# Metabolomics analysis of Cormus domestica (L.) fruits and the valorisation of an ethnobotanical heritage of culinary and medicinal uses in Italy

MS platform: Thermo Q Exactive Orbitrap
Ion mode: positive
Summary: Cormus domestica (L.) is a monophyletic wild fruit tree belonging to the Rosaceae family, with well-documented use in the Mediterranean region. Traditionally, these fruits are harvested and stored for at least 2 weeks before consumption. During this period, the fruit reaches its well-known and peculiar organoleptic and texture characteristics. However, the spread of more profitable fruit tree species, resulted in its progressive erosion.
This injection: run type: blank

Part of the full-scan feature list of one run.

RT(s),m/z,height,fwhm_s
494,352.9839,5.2e5,4
494,213.1847,4.9e5,9
494,331.0020,4.6e5,3
494,115.0388,4.3e5,3
494,223.0635,3.2e5,25
494,127.0749,3.2e5,4
495,348.9899,1.7e6,4
495,171.1378,1.2e6,3
495,233.1745,9.5e5,3
496,423.1987,6.2e5,3
496,143.0336,4.8e5,19
496,145.0494,2.4e6,5
496,277.1433,9.6e5,3
496,149.0231,8.0e5,4
496,128.0704,4.2e5,648
497,215.1640,6.5e5,4
497,127.1116,5.1e5,7
497,115.0386,4.1e5,2
497,333.1095,3.7e5,3
497,181.0497,2.8e5,13
497,263.0560,8.4e5,18
497,291.1566,1.3e6,5
497,194.1514,1.1e6,4
497,341.1931,2.7e5,3
498,149.0231,9.3e5,2
498,249.1096,3.4e5,4
499,163.0388,1.6e6,4
499,249.1823,2.4e6,3
499,227.2003,1.2e6,3
499,143.0347,4.3e5,5
500,253.1797,2.5e6,4
500,235.1692,9.9e5,3
500,270.2063,3.9e5,3
500,145.0494,2.1e6,2
500,171.9889,4.4e5,97
500,211.1298,3.1e5,7
500,181.1221,7.8e5,3
500,207.1351,5.3e5,4
500,209.1537,5.0e5,4
501,263.1253,1.7e6,3
